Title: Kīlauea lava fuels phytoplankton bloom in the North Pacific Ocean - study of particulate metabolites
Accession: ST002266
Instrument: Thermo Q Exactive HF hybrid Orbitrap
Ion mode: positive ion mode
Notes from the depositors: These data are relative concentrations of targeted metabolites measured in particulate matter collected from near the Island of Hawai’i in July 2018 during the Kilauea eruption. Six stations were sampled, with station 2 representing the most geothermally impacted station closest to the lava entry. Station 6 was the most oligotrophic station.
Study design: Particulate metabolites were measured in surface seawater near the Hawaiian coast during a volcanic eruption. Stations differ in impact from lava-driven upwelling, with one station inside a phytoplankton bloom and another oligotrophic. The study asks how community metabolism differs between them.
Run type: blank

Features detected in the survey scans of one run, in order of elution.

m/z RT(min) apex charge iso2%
283.0650 4.96 4.6e4 - -
380.0249 4.96 3.5e4 - -
175.1168 4.96 3.4e4 - -
265.0545 4.96 4.6e5 1 -
301.1022 4.96 2.6e5 - -
296.0523 4.96 2.1e5 - -
342.1287 4.96 1.4e5 - -
172.0694 4.96 1.2e5 - -
122.0889 4.96 1.2e5 - -
198.1286 4.96 8.1e4 - -
123.0458 4.96 6.5e4 - -
358.0429 4.96 5.2e4 - -
237.0826 4.96 4.8e4 - -
483.0963 4.96 4.2e4 - -
220.5888 4.96 4.0e4 - -
328.0630 4.96 3.8e4 - -
306.0810 4.97 5.9e5 - -
440.1705 4.97 1.2e5 1 -
292.0921 4.97 1.1e5 - -
390.0335 4.97 8.5e4 - -
277.0558 4.97 8.1e4 - -
150.5516 4.97 7.8e4 - -
226.1599 4.97 7.1e4 - -
263.1693 4.97 6.0e4 - -
399.1438 4.97 5.5e4 - -
203.0840 4.97 5.2e4 - -
380.0047 4.97 5.0e4 - -
300.0958 4.97 4.6e4 - -
191.9780 4.97 3.8e4 - -
123.0968 4.97 3.6e4 - -
130.5414 4.97 3.6e4 - -
150.0852 4.97 3.2e4 - -
173.9591 4.97 3.1e4 - -
151.0915 4.97 2.1e5 1 -
160.0599 4.97 1.7e5 - -
317.0746 4.97 1.6e5 - -
333.1188 4.97 9.9e4 - -
132.0778 4.97 7.5e4 - -
137.1122 4.97 4.5e4 - -
305.0748 4.97 4.3e4 - -
318.0342 4.97 3.2e4 - -
136.0999 4.98 1.1e5 - -
171.0648 4.98 8.0e4 - -
157.0860 4.98 6.2e4 - -
179.0895 4.98 3.7e4 - -
264.0482 4.98 3.7e4 - -
111.5380 4.98 5.4e4 - -
119.0858 4.99 3.3e4 - -
123.0458 4.99 7.2e4 - -
111.5221 5.00 6.7e4 - -
99.0141 5.00 4.9e4 - -
111.0206 5.01 6.2e5 - -
591.3590 5.01 3.2e4 - -
608.3857 5.02 3.6e5 1 6
550.3259 5.02 1.0e5 - -
123.0457 5.02 7.0e4 - -
111.5380 5.02 4.3e4 - -
379.2490 5.02 3.7e4 - -
99.0141 5.03 4.2e4 - -
162.9982 5.04 4.6e4 - -
226.1439 5.04 4.2e4 - -
244.1545 5.04 4.0e4 - -
117.0282 5.04 3.5e4 - -
185.1173 5.05 3.6e4 - -
172.9961 5.06 3.4e4 - -
111.5221 5.06 5.8e4 - -
123.0459 5.07 7.6e4 - -
111.0206 5.07 6.3e5 - -
309.2273 5.07 4.5e4 - -
99.0141 5.08 4.0e4 - -
154.1227 5.08 3.3e4 - -
144.9942 5.08 3.5e4 - -
188.5635 5.09 1.8e5 - -
622.3652 5.09 9.6e4 1 -
222.5798 5.09 5.3e4 - -
214.1152 5.10 3.3e4 - -
173.9598 5.10 3.2e4 - -
123.0459 5.11 1.0e5 - -
249.1538 5.11 4.5e4 - -
102.0412 5.11 5.9e4 - -
111.0206 5.12 6.0e5 - -
102.0276 5.12 5.6e4 - -
99.0141 5.12 3.9e4 - -
184.1333 5.12 3.7e4 - -
245.1385 5.13 1.2e5 - -
250.0510 5.13 3.2e4 - -
227.1278 5.13 5.7e4 - -
280.1756 5.14 4.2e4 - -
175.5731 5.16 5.3e4 - -
99.0140 5.16 4.2e4 - -
181.0860 5.16 3.3e4 - -
309.1123 5.16 1.1e5 - -
268.0858 5.16 9.7e4 - -
195.0814 5.16 8.7e4 - -
221.0598 5.16 5.2e4 - -
155.0597 5.17 9.7e4 - -
171.1016 5.17 7.8e4 - -
284.0581 5.17 4.1e4 - -
189.1122 5.17 5.1e4 - -
99.0140 5.18 4.5e4 - -
123.0458 5.18 9.2e4 - -
188.5635 5.19 1.8e5 - -
326.7096 5.20 5.3e4 - -
193.9737 5.20 4.1e4 - -
652.4120 5.21 1.4e5 1 -
335.2228 5.21 9.4e4 2 -
172.9962 5.23 3.3e4 - -
156.9907 5.24 2.5e5 - -
123.0459 5.24 8.7e4 - -
594.3524 5.24 5.4e4 - -
111.5222 5.25 5.4e4 - -
102.0426 5.25 4.2e4 - -
111.0208 5.26 5.3e5 - -
99.0141 5.26 4.7e4 - -
111.0206 5.27 5.9e5 - -
99.0140 5.28 3.4e4 - -
666.3914 5.29 6.1e4 - -
123.0459 5.29 9.1e4 - -
418.1765 5.29 5.4e4 - -
102.0415 5.29 4.7e4 - -
99.0139 5.31 5.3e4 - -
171.1015 5.31 4.2e4 - -
185.1172 5.31 3.2e4 - -
184.1333 5.32 2.6e5 1 -
202.1438 5.32 1.9e5 - -
156.1383 5.32 6.9e4 - -
247.2018 5.32 5.7e4 - -
156.9907 5.32 2.7e5 - -
138.1278 5.32 4.3e4 - -
151.0755 5.33 3.6e4 - -
181.9883 5.34 5.1e4 - -
99.0136 5.34 3.5e4 - -
150.0852 5.34 1.6e5 - -
123.0458 5.34 8.4e4 - -
149.0598 5.35 3.3e5 1 -
233.0785 5.35 1.4e5 - -
222.5809 5.35 4.6e4 - -
105.0339 5.36 6.1e4 - -
157.1223 5.36 3.2e4 - -
211.0965 5.36 1.3e5 - -
123.0458 5.37 9.0e4 - -
348.7224 5.37 6.3e4 - -
171.1015 5.37 5.2e4 - -
99.0141 5.37 4.4e4 - -
129.5551 5.37 3.5e4 - -
357.2357 5.37 1.2e5 2 -
258.1701 5.37 3.8e4 - -
343.2116 5.38 6.1e4 - -
696.4376 5.38 4.2e4 - -
156.9907 5.41 2.7e5 - -
99.0141 5.41 5.2e4 - -
111.5216 5.41 4.4e4 - -
464.2351 5.41 3.6e4 - -
463.2297 5.42 5.1e4 - -
151.0915 5.42 1.1e5 - -
123.0458 5.42 9.5e4 - -
329.2162 5.42 8.0e4 - -
99.0140 5.44 4.8e4 - -
185.1172 5.44 3.2e4 - -
123.0458 5.44 9.9e4 - -
275.2330 5.44 3.3e4 - -
147.0663 5.44 3.3e4 - -
169.9774 5.45 6.2e5 1 -
212.1645 5.45 1.2e5 1 -
373.2336 5.45 3.8e4 - -
296.9708 5.46 1.7e5 - -
364.2254 5.46 6.4e4 - -
186.1489 5.46 5.3e4 - -
156.9906 5.47 2.4e5 - -
488.2361 5.48 4.0e4 - -
188.1646 5.48 1.0e5 - -
170.1539 5.49 3.9e4 - -
276.9334 5.51 3.3e4 - -
258.1701 5.51 4.4e4 - -
129.5551 5.51 3.2e4 - -
111.0207 5.52 5.5e5 - -
123.0459 5.52 9.6e4 - -
379.2490 5.52 9.6e4 2 -
99.0141 5.52 4.5e4 - -
370.7357 5.52 3.8e4 - -
156.9907 5.53 2.6e5 - -
111.5380 5.53 5.2e4 - -
156.9907 5.54 2.7e5 - -
340.0721 5.54 4.3e4 - -
226.0122 5.54 3.4e4 - -
172.9963 5.55 3.2e4 - -
167.5485 5.55 1.1e5 - -
315.0955 5.55 5.0e4 - -
134.0966 5.55 3.7e4 - -
119.0856 5.55 3.3e4 - -
195.0504 5.55 3.2e4 - -
339.0688 5.56 2.6e5 - -
216.0960 5.56 1.2e5 - -
169.0088 5.56 7.1e4 - -
172.1526 5.56 6.5e4 - -
222.5788 5.56 6.1e4 - -
102.0412 5.56 4.8e4 - -
171.1016 5.56 4.1e4 - -
214.0638 5.56 3.9e4 - -
187.1264 5.56 3.9e4 - -
